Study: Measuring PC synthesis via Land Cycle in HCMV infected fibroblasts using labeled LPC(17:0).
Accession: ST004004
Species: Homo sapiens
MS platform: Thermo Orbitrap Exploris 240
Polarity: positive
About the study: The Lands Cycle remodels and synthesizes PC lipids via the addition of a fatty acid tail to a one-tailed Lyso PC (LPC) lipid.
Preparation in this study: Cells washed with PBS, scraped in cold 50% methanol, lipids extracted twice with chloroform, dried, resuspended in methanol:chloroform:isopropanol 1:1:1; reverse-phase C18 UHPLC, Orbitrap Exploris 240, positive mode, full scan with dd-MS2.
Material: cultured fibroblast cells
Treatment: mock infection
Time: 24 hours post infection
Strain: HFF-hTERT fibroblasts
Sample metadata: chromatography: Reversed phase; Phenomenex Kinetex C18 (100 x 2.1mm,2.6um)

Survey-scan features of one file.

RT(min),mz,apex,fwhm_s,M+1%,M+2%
27.14,702.2129,8.8e4,5,70,36
27.16,286.3014,2.3e5,8,-,-
27.17,483.3467,1.7e5,11,35,-
27.17,427.2842,4.9e4,14,-,-
27.19,568.5855,5.7e4,12,-,-
27.19,258.2701,5.5e4,28,-,-
27.20,762.2157,4.9e4,12,-,-
27.21,306.2766,4.8e5,15,24,-
27.21,359.3155,1.6e5,11,28,-
27.21,363.2530,6.4e4,13,-,-
27.23,397.3311,1.1e5,51,-,-
27.23,382.3008,1.0e5,11,-,-
27.23,567.5821,9.8e4,10,-,-
27.23,407.2939,4.9e4,10,-,-
27.24,341.3049,2.2e5,12,26,-
27.25,425.1742,7.4e4,35,-,-
27.27,381.2975,4.6e5,12,-,-
27.28,381.1672,1.8e5,77,-,-
27.30,310.3104,7.9e4,16,-,-
27.30,397.2915,5.4e4,31,-,-
27.31,209.1171,3.0e5,12,-,-
27.32,363.1566,7.4e4,42,-,-
27.32,835.2372,4.8e4,46,-,-
27.34,776.2314,8.5e4,5,63,55
27.38,559.4760,5.3e4,30,-,-
27.39,395.2257,1.1e5,75,-,-
27.39,336.3260,5.2e4,14,-,-
27.40,441.2247,3.4e5,87,-,-
27.42,472.4359,1.0e5,12,37,-
27.42,642.5663,7.7e4,58,-,-
27.42,480.3956,6.2e4,13,-,-
27.42,670.5977,5.6e4,11,-,-
27.42,442.2950,5.0e4,43,-,-
27.43,279.1590,5.5e5,14,19,-
27.43,489.2246,2.1e5,86,42,-
27.43,465.3767,8.1e4,16,-,-
27.43,261.1484,8.0e4,12,-,-
27.43,419.2427,7.3e4,51,37,-
27.43,660.4890,6.5e4,34,38,-
27.45,376.2118,3.8e5,91,28,-
27.45,491.3924,7.5e4,14,-,-
27.45,474.3788,6.5e4,10,-,-
27.45,805.5487,6.1e4,7,-,-
27.46,803.5421,3.2e5,10,-,-
27.46,437.2726,9.6e4,86,-,-
27.46,798.5868,9.1e4,10,-,-
27.46,425.3624,7.3e4,12,-,-
27.46,464.2642,6.6e4,81,-,-
27.46,760.5843,4.6e4,18,-,-
27.47,429.2400,2.2e5,13,25,-
27.47,442.2280,1.0e5,74,-,-
27.47,420.2187,5.2e4,19,-,-
27.49,394.2224,4.0e5,93,-,-
27.49,490.3890,2.0e5,14,-,-
27.49,435.3217,2.0e5,12,30,-
27.49,558.4726,1.6e5,40,-,-
27.49,409.1622,6.4e4,24,-,-
27.49,465.3549,5.8e4,10,-,-
27.49,393.2973,4.8e4,11,-,-
27.49,219.0390,4.5e4,15,-,-
27.50,399.1778,4.5e5,81,-,-
27.50,312.3260,2.8e5,11,23,-
27.50,464.3733,2.5e5,16,-,-
27.50,804.5454,1.6e5,11,-,-
27.51,371.3155,3.0e5,11,25,-
27.51,799.5903,5.7e4,10,-,-
27.53,436.2693,3.2e5,89,-,-
27.56,400.1812,1.3e5,67,-,-
27.56,934.6388,1.3e5,5,66,-
27.56,850.2498,8.1e4,4,72,-
27.57,439.4621,1.5e5,10,42,-
27.58,360.3236,3.4e5,9,22,-
27.58,489.3127,2.5e5,9,45,6
27.58,321.3151,1.2e5,9,-,-
27.58,590.4334,6.7e4,7,-,-
27.60,546.4880,7.3e4,7,31,-
27.61,209.1172,2.6e5,12,-,-
27.62,530.4414,1.2e5,44,-,-
27.65,563.4279,6.2e4,41,-,-
27.68,535.3968,6.6e4,40,-,-
27.68,506.4204,5.5e4,19,-,-
27.71,366.3730,3.8e5,9,21,-
27.71,520.4361,2.2e5,13,33,-
27.71,614.5351,9.2e4,53,-,-
27.72,419.3156,4.3e5,13,27,4
27.72,441.2976,2.1e5,15,26,-
27.73,572.4885,5.0e4,12,32,-
27.75,341.2685,1.2e5,12,24,-
27.76,586.5041,2.5e5,12,41,9
27.76,507.3656,2.3e5,12,32,-
27.76,369.2999,2.0e5,18,26,-
27.78,531.4447,4.7e4,38,-,-
27.79,502.4103,5.5e5,12,31,4
27.79,209.1172,1.7e5,16,-,-
28.02,235.1692,1.3e5,13,-,-
28.17,235.1692,1.2e5,57,-,-
28.98,513.8427,7.2e4,7,-,-
